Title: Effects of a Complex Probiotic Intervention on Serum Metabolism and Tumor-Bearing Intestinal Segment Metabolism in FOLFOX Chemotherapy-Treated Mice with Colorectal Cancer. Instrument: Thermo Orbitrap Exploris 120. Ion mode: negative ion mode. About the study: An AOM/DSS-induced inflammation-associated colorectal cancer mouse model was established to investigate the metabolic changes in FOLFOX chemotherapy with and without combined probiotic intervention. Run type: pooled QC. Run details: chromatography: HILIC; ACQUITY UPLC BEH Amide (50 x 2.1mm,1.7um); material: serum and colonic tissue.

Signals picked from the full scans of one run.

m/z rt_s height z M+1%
372.025 214 1.8e5 - -
296.061 214 1.8e5 - -
153.028 214 1.8e5 - -
290.022 214 1.8e5 - -
285.081 214 1.7e5 - -
454.028 214 1.6e5 - -
481.039 214 1.6e5 - -
156.005 214 1.5e5 - -
268.041 214 1.5e5 - -
317.034 215 1.9e5 - -
197.033 216 8.5e5 - -
445.130 216 6.4e5 1 19
218.066 216 4.8e5 - -
211.083 216 3.2e5 - -
188.067 216 6.2e5 - -
145.050 216 2.7e5 - -
245.075 216 1.7e5 - -
262.954 217 2.7e5 - -
244.166 217 2.5e5 - -
254.015 218 7.9e5 - -
77.054 218 6.3e5 - -
231.098 218 5.0e5 - -
296.051 218 1.5e5 - -
131.035 218 1.0e6 - -
102.027 218 3.0e5 - -
221.004 218 2.9e5 - -
120.038 218 2.7e5 - -
303.006 218 1.8e5 - -
495.169 219 4.9e5 1 22
324.050 219 4.2e5 - -
283.028 219 2.8e5 - -
404.103 219 2.8e5 - -
368.010 219 1.6e5 - -
383.113 219 1.5e5 - -
278.012 219 1.5e5 - -
73.029 220 1.7e6 1 4
215.032 220 1.2e6 - -
367.104 220 1.1e6 - -
200.032 220 9.3e5 - -
195.050 220 8.6e5 - -
359.118 220 5.9e5 - -
99.008 220 5.5e5 - -
362.084 220 4.5e5 - -
562.124 220 4.4e5 - -
399.003 220 4.0e5 - -
76.039 220 3.9e5 - -
217.029 220 3.9e5 - -
299.016 220 3.7e5 - -
225.061 220 2.5e5 - -
504.082 220 2.4e5 - -
120.029 220 2.2e5 - -
330.058 220 2.0e5 - -
586.084 220 1.9e5 - -
321.079 220 1.5e5 - -
177.040 220 1.5e5 - -
311.108 220 1.9e6 1 10
480.121 220 1.4e6 - -
298.113 220 8.3e5 - -
267.071 220 6.2e5 - -
737.223 220 5.3e5 - -
293.175 220 4.7e5 - -
113.035 220 4.4e5 - -
420.100 220 4.0e5 - -
279.024 220 2.9e5 - -
835.283 220 2.2e5 - -
240.036 220 1.8e5 - -
267.024 220 1.5e5 - -
655.220 221 1.9e6 1 25
830.319 221 1.9e6 - -
595.199 221 1.0e6 1 23
753.280 221 8.9e5 - -
912.322 221 7.1e5 - -
914.300 221 7.0e5 - -
402.163 221 6.1e5 1 16
414.092 221 4.9e5 - -
739.201 221 4.2e5 1 35
400.097 221 4.2e5 - -
338.097 221 3.9e5 - -
388.147 221 3.8e5 - -
256.094 221 3.6e5 - -
361.136 221 3.6e5 - -
659.264 221 3.3e5 - -
257.042 221 2.1e5 - -
671.194 221 1.8e5 - -
645.249 221 1.5e5 - -
346.125 221 1.5e5 - -
253.008 222 1.9e6 - -
211.996 222 1.7e6 - -
319.090 222 1.6e6 - -
171.006 222 1.3e6 - -
657.199 222 9.8e5 1 34
318.095 222 6.8e5 - -
513.196 222 6.0e5 - -
575.196 222 5.4e5 - -
576.192 222 4.9e5 - -
559.201 222 4.7e5 - -
597.178 222 4.5e5 1 27
155.020 222 3.4e5 - -
197.021 222 3.4e5 - -
187.108 222 3.3e5 - -
